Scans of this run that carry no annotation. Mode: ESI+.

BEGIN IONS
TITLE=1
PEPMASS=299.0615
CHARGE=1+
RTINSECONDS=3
73.0472 13
91.0582 19
91.0633 6
93.0544 6
188.1722 5
227.0407 12
268.9968 41
283.0493 17
285.0280 100
299.0588 7
END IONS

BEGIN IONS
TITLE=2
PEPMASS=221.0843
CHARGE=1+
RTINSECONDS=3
73.0474 43
91.0578 100
221.0849 11
END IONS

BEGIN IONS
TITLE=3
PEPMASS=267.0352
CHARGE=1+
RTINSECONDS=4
55.9363 9
73.0474 63
91.0578 100
225.1523 10
227.0241 11
229.0013 25
247.0112 12
252.9833 26
265.0168 14
267.0327 11
END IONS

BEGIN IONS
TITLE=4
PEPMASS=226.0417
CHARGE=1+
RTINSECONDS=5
135.9540 12
219.9653 26
226.0426 100
END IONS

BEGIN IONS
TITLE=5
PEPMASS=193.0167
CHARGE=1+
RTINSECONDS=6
103.9477 27
149.0457 31
167.0553 100
END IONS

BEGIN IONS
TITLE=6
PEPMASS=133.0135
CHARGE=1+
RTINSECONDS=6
88.0220 100
105.0702 13
END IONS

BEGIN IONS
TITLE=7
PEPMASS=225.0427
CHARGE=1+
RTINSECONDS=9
91.0574 5
187.9076 2
194.9584 2
198.1989 2
209.0306 7
211.0071 9
225.0415 100
END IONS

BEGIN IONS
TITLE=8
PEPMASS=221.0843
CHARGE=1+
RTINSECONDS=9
73.0474 43
91.0578 100
221.0847 12
END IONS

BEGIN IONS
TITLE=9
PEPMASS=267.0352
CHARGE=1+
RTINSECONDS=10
73.0473 65
91.0577 100
96.0268 7
186.7779 9
213.0150 7
229.0012 21
252.9828 22
265.0193 10
END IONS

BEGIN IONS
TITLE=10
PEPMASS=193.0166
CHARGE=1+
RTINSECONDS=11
57.0708 36
91.0577 64
138.1766 33
167.0547 100
169.0356 55
END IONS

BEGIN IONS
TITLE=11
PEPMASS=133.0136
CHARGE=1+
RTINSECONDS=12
88.0220 100
105.0701 17
END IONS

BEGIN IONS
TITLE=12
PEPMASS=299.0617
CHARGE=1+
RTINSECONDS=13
50.9696 9
79.0220 11
91.0577 21
125.9927 9
220.7859 38
268.9972 26
283.0287 11
285.0270 69
299.0608 100
END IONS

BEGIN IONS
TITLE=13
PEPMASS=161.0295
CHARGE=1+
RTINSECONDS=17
103.0244 21
105.0034 5
121.0347 14
131.0192 5
133.0346 100
133.0648 11
151.0451 58
161.0294 73
END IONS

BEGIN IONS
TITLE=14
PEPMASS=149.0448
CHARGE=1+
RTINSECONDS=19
65.0391 19
73.0472 49
75.0267 24
91.0579 100
93.0368 39
104.9486 15
108.9796 15
112.0284 21
121.0283 23
149.0454 66
END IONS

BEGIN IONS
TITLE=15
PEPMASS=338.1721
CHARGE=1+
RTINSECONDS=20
58.0658 72
98.0965 6
156.1384 100
338.1722 53
END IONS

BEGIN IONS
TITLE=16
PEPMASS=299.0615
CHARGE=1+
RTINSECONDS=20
70.0218 6
70.0294 6
146.8374 6
149.8999 6
202.9758 11
234.0115 6
283.0308 19
285.0277 24
299.0614 100
END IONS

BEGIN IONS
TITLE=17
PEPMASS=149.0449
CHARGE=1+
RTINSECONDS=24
73.0474 49
75.0266 28
91.0578 100
93.0371 54
121.0286 22
149.0451 64
END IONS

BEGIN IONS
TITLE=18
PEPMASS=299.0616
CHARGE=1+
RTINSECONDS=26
91.0577 6
268.9965 8
281.0509 10
283.0287 20
285.0287 20
299.0612 100
END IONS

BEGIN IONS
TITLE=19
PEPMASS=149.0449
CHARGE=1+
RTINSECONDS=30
55.9151 12
73.0474 46
75.0266 45
91.0579 100
93.0367 52
115.9944 14
121.0287 23
149.0448 70
END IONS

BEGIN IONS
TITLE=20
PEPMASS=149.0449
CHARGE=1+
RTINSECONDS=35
61.0359 10
64.0823 10
73.0475 54
75.0266 36
91.0578 100
93.0370 55
93.0430 10
121.0287 23
123.1460 12
149.0448 59
END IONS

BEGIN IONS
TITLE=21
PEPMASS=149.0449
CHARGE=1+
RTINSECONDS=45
73.0475 49
75.0268 18
91.0578 100
93.0369 42
115.9697 16
121.0286 35
121.0656 15
149.0448 49
END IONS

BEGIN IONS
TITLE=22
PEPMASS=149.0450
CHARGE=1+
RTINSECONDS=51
50.9314 9
73.0472 48
75.0266 36
91.0579 100
93.0368 35
121.0284 29
131.0326 12
134.9304 11
139.9829 13
149.0447 62
END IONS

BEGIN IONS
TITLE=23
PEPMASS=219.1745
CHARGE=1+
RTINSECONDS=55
57.0706 7
149.0953 6
164.0390 4
194.9430 6
203.1423 23
219.1744 100
END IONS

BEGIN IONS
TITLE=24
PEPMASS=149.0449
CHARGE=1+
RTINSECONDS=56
73.0471 38
75.0270 25
91.0578 100
93.0370 49
115.9706 17
121.0291 25
127.0933 10
131.0850 11
149.0450 63
END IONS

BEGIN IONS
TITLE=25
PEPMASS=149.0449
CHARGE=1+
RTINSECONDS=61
65.0390 14
73.0472 47
73.0515 11
75.0266 23
91.0578 100
93.0373 55
115.9700 28
121.0285 26
149.0446 61
END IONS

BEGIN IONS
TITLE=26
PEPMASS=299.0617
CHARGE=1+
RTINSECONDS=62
91.0576 6
268.9959 7
283.0282 22
285.0270 19
299.0616 100
END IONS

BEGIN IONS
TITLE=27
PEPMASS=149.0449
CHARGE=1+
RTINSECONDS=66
73.0472 39
75.0265 30
91.0577 100
93.0368 37
102.9686 10
116.9665 11
121.0281 32
121.0380 10
138.9877 11
149.0451 56
END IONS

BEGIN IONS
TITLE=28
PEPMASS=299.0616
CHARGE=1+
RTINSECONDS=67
73.0477 6
91.0578 11
135.9316 5
214.1004 5
220.7689 6
220.8026 8
268.9969 8
283.0304 17
285.0280 23
299.0614 100
END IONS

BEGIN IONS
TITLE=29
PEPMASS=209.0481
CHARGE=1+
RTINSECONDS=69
89.8823 12
123.0235 73
135.0231 100
153.0338 52
161.0386 17
173.0388 33
185.9284 22
203.9388 54
END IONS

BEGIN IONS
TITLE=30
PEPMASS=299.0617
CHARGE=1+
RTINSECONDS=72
74.9627 4
104.9662 4
169.0903 5
219.2399 22
266.9956 7
268.9957 7
281.0501 5
283.0302 13
285.0275 21
299.0616 100
END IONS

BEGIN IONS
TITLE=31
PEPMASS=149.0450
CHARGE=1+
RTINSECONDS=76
73.0473 45
75.0267 26
83.9678 13
91.0580 100
93.0368 38
115.9700 22
121.0284 24
131.0481 11
133.0130 11
149.0447 62
END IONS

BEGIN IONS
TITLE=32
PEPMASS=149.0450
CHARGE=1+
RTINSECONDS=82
73.0472 50
75.0267 28
91.0578 96
93.0368 47
115.9704 28
121.0289 32
131.0325 13
133.0143 14
135.9149 12
149.0451 100
END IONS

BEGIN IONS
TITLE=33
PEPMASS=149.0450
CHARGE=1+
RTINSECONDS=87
73.0473 45
75.0264 28
91.0579 100
93.0374 59
93.0707 13
95.1319 12
115.9704 20
121.0286 48
121.0386 11
149.0450 81
END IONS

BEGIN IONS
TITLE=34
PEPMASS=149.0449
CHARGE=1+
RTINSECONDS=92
50.9642 10
73.0471 34
75.0268 33
91.0578 100
93.0368 45
115.9705 19
121.0285 32
121.0644 14
149.0455 65
END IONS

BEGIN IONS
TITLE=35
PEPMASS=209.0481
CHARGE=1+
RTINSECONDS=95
90.0853 11
123.0235 53
135.0233 100
153.0340 42
161.0389 20
173.0382 25
185.9270 13
203.9385 73
END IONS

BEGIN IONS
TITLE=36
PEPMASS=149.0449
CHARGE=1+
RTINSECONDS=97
73.0474 58
75.0268 28
91.0580 100
93.0369 47
121.0287 25
149.0451 64
END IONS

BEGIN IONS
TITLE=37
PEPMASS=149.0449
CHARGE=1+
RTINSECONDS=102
73.0473 32
75.0266 30
79.9488 10
86.8807 11
91.0579 100
93.0370 35
115.9705 15
121.0286 28
138.9860 13
149.0448 59
END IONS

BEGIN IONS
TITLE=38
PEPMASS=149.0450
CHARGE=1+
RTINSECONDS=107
54.9061 12
73.0473 42
75.0268 22
91.0579 100
93.0375 59
115.9693 20
121.0286 35
149.0451 51
END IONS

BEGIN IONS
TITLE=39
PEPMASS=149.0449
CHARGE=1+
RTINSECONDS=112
73.0473 47
75.0266 29
91.0579 100
93.0367 43
115.9697 18
121.0284 24
149.0451 50
END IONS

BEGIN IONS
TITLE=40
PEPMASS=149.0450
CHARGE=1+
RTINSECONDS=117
73.0472 42
75.0268 24
91.0578 100
93.0370 35
115.9703 16
121.0287 21
149.0450 49
END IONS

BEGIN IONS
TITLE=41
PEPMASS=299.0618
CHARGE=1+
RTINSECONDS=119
91.0578 10
129.1508 6
219.2232 23
283.0300 23
285.0277 19
299.0619 100
END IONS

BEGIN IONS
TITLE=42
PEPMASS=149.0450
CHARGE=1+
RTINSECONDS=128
73.0473 37
75.0268 21
91.0581 100
93.0371 54
96.0629 12
115.9700 26
121.0286 40
129.0819 12
149.0448 80
END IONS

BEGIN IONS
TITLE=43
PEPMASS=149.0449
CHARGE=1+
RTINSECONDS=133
73.0474 27
75.0268 27
79.9489 12
91.0579 100
93.0368 49
121.0285 31
149.0447 58
END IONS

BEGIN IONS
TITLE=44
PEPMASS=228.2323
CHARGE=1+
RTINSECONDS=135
68.9893 4
82.9620 4
110.8623 4
116.1072 4
142.9813 5
151.0040 4
154.9816 11
180.9975 4
199.0085 11
228.2322 100
END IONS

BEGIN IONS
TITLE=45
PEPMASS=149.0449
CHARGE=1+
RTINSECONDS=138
65.0391 13
73.0472 42
75.0269 29
91.0578 100
93.0369 46
115.9698 17
116.9664 12
121.0286 36
149.0451 50
END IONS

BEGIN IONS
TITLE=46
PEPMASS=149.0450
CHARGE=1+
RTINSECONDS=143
63.0743 14
65.0393 14
73.0474 40
75.0266 27
91.0578 100
93.0370 46
115.9706 12
121.0286 31
138.9858 18
149.0449 70
END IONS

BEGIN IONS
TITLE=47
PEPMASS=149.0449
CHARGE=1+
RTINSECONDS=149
73.0472 37
75.0267 27
91.0579 100
93.0368 35
121.0286 28
121.0398 13
123.0089 11
149.0448 54
END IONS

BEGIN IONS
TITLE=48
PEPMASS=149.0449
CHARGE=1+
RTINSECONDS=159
71.9090 12
73.0474 45
75.0266 37
91.0579 100
93.0370 41
115.9699 32
121.0285 31
133.0143 16
149.0455 71
END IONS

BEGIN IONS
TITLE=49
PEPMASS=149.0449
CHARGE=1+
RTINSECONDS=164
73.0473 45
75.0268 23
91.0577 100
93.0367 39
115.9695 13
121.0282 23
149.0452 72
END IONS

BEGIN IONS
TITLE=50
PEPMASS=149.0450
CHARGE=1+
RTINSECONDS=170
62.9320 10
73.0473 48
73.9179 10
75.0265 25
91.0579 100
93.0369 49
121.0285 30
149.0448 51
END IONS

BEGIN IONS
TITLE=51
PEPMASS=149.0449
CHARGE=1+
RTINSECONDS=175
65.0395 13
73.0474 51
75.0265 29
91.0577 100
93.0370 48
115.9696 18
120.0865 16
120.9139 13
121.0280 37
149.0449 69
END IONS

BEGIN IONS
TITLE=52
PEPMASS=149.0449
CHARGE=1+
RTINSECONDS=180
65.0393 16
73.0471 33
75.0266 32
91.0579 100
93.0370 25
115.9704 20
118.0622 12
121.0286 47
149.0455 63
END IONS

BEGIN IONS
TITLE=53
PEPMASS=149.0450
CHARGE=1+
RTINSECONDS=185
73.0475 44
75.0271 19
76.9333 11
84.8735 12
91.0579 100
93.0371 42
115.9708 11
121.0289 30
149.0450 49
END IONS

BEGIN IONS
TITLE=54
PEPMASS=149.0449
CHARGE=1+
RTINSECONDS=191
73.0473 53
75.0266 31
91.0580 100
93.0370 40
115.9697 20
121.0286 43
149.0450 47
END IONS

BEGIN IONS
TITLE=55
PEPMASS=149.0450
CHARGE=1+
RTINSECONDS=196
65.0393 15
72.9064 13
73.0473 50
75.0266 29
91.0579 100
93.0368 41
116.8888 14
121.0283 33
130.0714 13
149.0450 54
END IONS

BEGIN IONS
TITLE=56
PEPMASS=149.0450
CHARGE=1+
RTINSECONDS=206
73.0473 45
75.0265 34
91.0577 100
93.0368 64
121.0285 39
149.0442 61
END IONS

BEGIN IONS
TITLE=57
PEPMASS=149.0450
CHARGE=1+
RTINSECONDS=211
65.0392 13
73.0471 45
75.0265 24
75.9968 10
89.9315 10
91.0578 100
93.0367 44
121.0287 30
133.0151 14
149.0445 47
END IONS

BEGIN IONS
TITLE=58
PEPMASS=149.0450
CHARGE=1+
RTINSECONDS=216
73.0473 41
75.0268 21
91.0579 100
93.0375 62
115.9707 12
121.0287 37
149.0448 49
END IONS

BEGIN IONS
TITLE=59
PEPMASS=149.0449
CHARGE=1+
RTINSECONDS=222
56.9653 25
57.0706 52
65.0391 18
73.0471 43
75.0266 19
91.0579 100
93.0366 38
121.0283 31
131.0014 23
149.0446 43
END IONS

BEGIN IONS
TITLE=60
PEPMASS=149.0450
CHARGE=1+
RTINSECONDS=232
73.0472 38
75.0268 27
91.0577 100
93.0366 48
121.0284 47
121.0385 16
121.0642 15
149.0444 66
END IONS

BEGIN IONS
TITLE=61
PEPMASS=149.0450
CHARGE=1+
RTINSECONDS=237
73.0474 42
75.0267 18
90.1026 12
91.0580 100
93.0371 44
121.0287 49
149.0453 55
END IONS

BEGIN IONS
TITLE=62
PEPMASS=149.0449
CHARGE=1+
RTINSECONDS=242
50.0630 13
73.0477 39
75.0268 27
91.0579 100
93.0372 39
121.0292 33
149.0455 47
END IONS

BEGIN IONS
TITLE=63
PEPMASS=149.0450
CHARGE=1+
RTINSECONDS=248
65.0391 17
73.0474 51
75.0267 28
91.0579 100
93.0369 59
121.0287 39
149.0450 76
END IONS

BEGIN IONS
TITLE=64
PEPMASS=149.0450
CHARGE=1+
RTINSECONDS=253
65.0392 26
73.0475 40
75.0264 27
91.0579 100
93.0368 55
108.0935 15
121.0286 65
121.0387 21
129.1016 19
149.0449 61
END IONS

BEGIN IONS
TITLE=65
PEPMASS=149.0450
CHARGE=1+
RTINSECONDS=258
73.0473 42
75.0266 17
91.0579 100
93.0368 50
121.0283 53
149.0448 44
END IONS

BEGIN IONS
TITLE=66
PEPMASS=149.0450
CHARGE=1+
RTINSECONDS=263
65.0391 17
73.0475 57
75.0268 34
91.0581 100
93.0370 52
121.0287 41
121.0392 18
149.0450 60
END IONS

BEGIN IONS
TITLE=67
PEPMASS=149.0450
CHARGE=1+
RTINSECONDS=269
61.9511 16
73.0474 68
75.0270 34
91.0582 100
93.0368 68
121.0284 56
149.0448 83
END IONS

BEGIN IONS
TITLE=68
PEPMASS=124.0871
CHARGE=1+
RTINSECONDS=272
83.0606 6
124.0870 100
END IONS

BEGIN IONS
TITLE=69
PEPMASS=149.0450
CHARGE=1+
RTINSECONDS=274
73.0472 42
75.0266 30
91.0577 100
93.0366 57
121.0282 54
133.1085 15
149.0443 69
END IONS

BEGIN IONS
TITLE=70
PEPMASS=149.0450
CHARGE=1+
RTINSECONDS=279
73.0474 43
75.0270 19
91.0578 100
93.0369 45
121.0286 33
149.0450 36
END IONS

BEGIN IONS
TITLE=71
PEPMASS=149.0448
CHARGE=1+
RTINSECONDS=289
62.9005 16
73.0471 62
75.0266 30
91.0578 100
93.0366 47
121.0287 68
122.9944 14
149.0446 66
END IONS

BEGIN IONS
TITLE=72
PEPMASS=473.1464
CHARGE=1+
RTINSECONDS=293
59.0611 2
205.0238 9
215.0237 1
232.8588 2
247.2196 2
266.9794 6
309.9467 2
409.1750 27
417.0829 15
473.1462 100
END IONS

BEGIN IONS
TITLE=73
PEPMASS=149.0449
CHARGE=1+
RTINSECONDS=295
73.0472 61
75.0265 49
91.0578 100
93.0368 58
121.0282 57
149.0451 84
END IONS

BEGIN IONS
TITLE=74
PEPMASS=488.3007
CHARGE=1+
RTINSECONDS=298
57.0705 6
74.0970 100
119.0855 22
303.3310 11
END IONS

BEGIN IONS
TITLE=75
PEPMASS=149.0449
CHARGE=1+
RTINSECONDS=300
61.0818 13
68.0424 13
73.0474 39
75.0266 36
91.0580 100
93.0368 55
93.0702 13
121.0284 40
131.9160 11
149.0451 52
END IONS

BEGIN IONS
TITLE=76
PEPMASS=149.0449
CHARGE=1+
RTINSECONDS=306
73.0475 46
75.0268 30
76.1086 13
91.0578 100
93.0371 41
121.0286 34
149.0449 32
END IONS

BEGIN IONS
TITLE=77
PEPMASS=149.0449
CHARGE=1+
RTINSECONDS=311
73.0475 46
75.0267 39
91.0578 100
93.0372 41
93.0704 17
121.0286 36
149.0447 66
END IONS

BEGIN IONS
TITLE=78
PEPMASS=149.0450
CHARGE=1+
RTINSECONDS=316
73.0473 46
75.0266 20
91.0578 100
93.0370 38
121.0286 45
121.0387 16
129.8693 12
149.0449 48
END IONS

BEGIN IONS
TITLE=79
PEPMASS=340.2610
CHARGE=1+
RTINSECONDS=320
57.0705 12
74.0970 100
98.9847 38
155.0465 4
END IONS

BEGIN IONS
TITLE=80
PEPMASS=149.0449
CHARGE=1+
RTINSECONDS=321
69.9702 14
73.0473 43
75.0265 20
91.0580 100
93.0366 44
115.9337 15
121.0283 59
121.0392 30
149.0448 47
END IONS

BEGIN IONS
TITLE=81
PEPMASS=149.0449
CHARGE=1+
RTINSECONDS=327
70.9202 14
73.0473 55
75.0266 38
91.0578 100
93.0373 34
121.0286 48
149.0447 60
END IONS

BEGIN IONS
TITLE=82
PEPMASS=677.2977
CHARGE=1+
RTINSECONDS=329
409.1753 51
621.2388 21
646.8484 4
677.2960 100
END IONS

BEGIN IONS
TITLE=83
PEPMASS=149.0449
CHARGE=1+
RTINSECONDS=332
65.0392 31
73.0474 44
75.0264 19
91.0579 100
93.0369 44
121.0284 70
121.0386 17
149.0448 51
END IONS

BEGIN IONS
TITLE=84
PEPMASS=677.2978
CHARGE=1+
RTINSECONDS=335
181.0258 3
409.1745 54
409.2351 4
471.1289 7
621.2342 20
677.2969 100
END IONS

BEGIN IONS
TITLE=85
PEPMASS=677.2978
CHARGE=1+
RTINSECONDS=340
64.8911 3
74.0975 3
115.9133 3
194.8471 3
409.1740 47
452.9442 3
471.1297 7
536.4755 6
621.2346 18
677.2971 100
END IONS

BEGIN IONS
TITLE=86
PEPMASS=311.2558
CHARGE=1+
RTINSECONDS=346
69.0705 6
83.0859 7
97.1009 8
105.0698 11
135.1174 6
147.1453 5
155.1476 6
286.9560 6
303.3329 9
311.2553 100
END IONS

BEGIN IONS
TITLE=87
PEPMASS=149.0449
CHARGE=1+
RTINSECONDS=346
65.0391 27
73.0474 28
75.0266 18
80.9631 17
91.0578 84
93.0368 46
104.9463 18
121.0288 100
121.0382 25
149.0437 35
END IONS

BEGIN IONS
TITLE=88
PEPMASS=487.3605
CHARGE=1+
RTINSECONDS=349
74.0970 29
108.0394 3
292.1447 3
303.3396 5
379.0503 3
487.3601 100
END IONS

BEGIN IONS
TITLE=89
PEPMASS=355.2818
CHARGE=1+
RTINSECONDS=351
61.0111 6
73.0473 5
79.0213 11
91.0577 14
93.0369 11
95.0162 9
107.0527 6
117.0730 5
285.0103 6
355.2820 100
END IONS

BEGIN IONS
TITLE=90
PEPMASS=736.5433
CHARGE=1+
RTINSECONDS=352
57.0707 15
74.0971 100
107.9109 4
190.8291 4
283.0041 4
439.1993 5
495.2633 11
551.3279 5
607.3928 5
END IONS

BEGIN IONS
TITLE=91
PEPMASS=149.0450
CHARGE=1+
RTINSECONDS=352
56.9558 23
60.0601 24
73.0475 47
75.0268 28
91.0578 83
93.0369 53
121.0284 100
121.0374 29
140.0137 24
149.0448 71
END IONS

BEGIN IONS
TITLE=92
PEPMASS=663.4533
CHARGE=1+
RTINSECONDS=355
57.0703 24
243.1051 6
327.0780 41
352.2206 6
383.1406 49
439.2033 61
471.1938 6
495.2655 100
521.2023 5
551.3307 28
END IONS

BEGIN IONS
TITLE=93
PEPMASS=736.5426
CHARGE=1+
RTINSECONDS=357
57.0705 12
74.0970 100
218.9427 7
439.2015 6
495.2653 10
551.3250 5
END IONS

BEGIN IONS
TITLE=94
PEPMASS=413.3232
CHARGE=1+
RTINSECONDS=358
110.0299 5
130.8674 5
303.3340 7
329.2095 5
413.3268 100
END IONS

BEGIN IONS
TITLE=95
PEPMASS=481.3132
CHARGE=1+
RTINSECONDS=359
55.0800 6
110.8787 5
295.3533 5
303.3323 9
334.4016 6
336.1220 5
419.8093 5
421.2913 70
434.8849 6
481.3140 100
END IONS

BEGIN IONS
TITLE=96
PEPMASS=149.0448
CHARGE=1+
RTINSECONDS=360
73.0472 50
91.0577 100
106.9370 28
121.0285 61
134.1197 28
END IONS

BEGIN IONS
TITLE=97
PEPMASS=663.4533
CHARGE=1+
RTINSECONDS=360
55.0282 4
57.0705 28
327.0783 42
383.1403 55
439.2033 66
495.2659 100
495.3495 4
551.3273 32
607.3892 8
END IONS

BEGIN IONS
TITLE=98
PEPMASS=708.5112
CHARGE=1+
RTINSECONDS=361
57.0706 16
303.3267 5
327.0772 24
383.1407 45
439.2023 60
495.2652 100
551.3282 54
607.3891 33
663.4561 9
END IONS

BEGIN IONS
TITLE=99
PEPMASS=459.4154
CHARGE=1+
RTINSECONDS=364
50.8470 4
57.0705 13
62.6322 5
74.0970 100
92.6714 4
104.5823 4
217.3795 4
219.3694 20
303.3309 7
END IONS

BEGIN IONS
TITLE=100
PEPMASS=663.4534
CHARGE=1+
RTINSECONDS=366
57.0706 25
327.0779 41
383.1404 52
439.2030 63
495.2654 100
551.3279 39
607.3906 9
END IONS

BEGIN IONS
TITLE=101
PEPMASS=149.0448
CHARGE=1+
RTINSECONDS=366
53.0388 37
59.0823 35
67.0296 48
82.9718 42
91.0578 94
121.0286 100
END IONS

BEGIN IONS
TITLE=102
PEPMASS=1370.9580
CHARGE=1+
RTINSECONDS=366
327.0790 12
383.1409 29
439.2039 57
495.2654 100
551.3275 56
607.3904 49
663.4540 37
END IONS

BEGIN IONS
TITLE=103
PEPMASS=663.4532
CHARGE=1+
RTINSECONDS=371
57.0706 23
327.0778 38
383.1404 49
439.2029 64
495.2654 100
551.3280 35
607.3909 8
END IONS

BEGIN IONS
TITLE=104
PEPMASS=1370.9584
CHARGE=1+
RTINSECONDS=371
327.0770 13
383.1407 31
439.2028 58
495.2657 100
551.3282 56
607.3913 56
663.4531 39
END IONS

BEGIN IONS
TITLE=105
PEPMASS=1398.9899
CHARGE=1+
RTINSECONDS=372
128.8301 5
327.0799 6
383.1408 32
439.2038 54
495.2663 100
551.3282 55
607.3887 48
663.4509 34
715.8813 6
752.7051 6
END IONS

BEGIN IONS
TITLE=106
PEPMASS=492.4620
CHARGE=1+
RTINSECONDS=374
57.0707 12
74.0970 100
178.8482 5
303.3304 7
356.3380 6
385.8751 5
483.1590 6
END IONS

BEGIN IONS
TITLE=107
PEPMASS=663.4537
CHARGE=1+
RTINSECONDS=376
57.0706 23
327.0780 35
383.1404 48
439.2032 62
495.2656 100
551.3282 38
607.3910 10
END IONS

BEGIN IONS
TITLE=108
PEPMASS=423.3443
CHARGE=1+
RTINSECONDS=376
91.9357 5
119.0608 6
219.0239 27
303.3311 11
311.2772 5
423.3441 100
END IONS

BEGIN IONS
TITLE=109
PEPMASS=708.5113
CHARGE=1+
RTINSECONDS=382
57.0706 16
303.3281 8
327.0775 23
383.1409 42
439.2034 66
495.2654 100
551.3284 62
564.4034 4
607.3917 32
663.4479 8
END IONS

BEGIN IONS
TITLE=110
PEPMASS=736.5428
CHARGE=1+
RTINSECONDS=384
57.0706 13
74.0970 100
383.1398 4
439.2025 6
495.2652 10
551.3272 6
END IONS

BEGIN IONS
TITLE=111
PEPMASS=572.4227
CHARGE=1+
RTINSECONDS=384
57.0706 12
74.0970 100
331.1450 6
387.2094 16
443.2713 27
499.3312 8
END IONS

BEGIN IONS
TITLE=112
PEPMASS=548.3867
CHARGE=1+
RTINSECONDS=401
57.0707 11
74.0970 100
115.0673 4
147.0781 5
199.8555 5
356.1351 5
END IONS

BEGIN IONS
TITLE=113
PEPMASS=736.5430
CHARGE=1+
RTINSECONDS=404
57.0706 16
74.0970 100
345.1599 7
439.2017 9
495.2671 19
551.3281 37
607.3900 22
663.4540 15
END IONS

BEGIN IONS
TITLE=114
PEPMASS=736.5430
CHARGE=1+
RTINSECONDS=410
57.0706 18
74.0970 100
345.1616 8
439.2025 10
495.2655 23
551.3282 47
607.3910 26
663.4540 22
END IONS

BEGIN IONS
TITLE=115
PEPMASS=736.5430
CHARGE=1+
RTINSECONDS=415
57.0706 18
74.0970 100
345.1609 5
383.1390 4
439.2015 7
495.2671 20
551.3279 41
607.3925 25
663.4526 21
END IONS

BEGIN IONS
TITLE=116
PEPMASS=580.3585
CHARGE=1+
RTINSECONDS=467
57.0706 15
74.0970 100
116.9830 7
331.7706 6
416.9533 8
END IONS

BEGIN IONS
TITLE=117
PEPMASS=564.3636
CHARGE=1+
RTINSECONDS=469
57.0706 12
74.0970 100
115.0806 5
153.9145 5
171.0856 5
218.2452 11
218.2777 20
END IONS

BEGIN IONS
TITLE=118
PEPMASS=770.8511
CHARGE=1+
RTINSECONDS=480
90.9771 57
158.9640 54
226.9515 100
362.9243 9
END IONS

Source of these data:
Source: Escherichia coli
MS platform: Q Exactive HF
Preparation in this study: Cell extract incubated 2 h with E. coli CutA, precipitated/extracted with ethyl acetate, dried, resuspended in 50% MeOH; LC-MS on Q Exactive HF.
Run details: genotype: wild type; treatment: incubated with E. coli CutA; material: cell extract; extract: ethyl acetate, resuspended in 50% methanol; strain: BW25113
Data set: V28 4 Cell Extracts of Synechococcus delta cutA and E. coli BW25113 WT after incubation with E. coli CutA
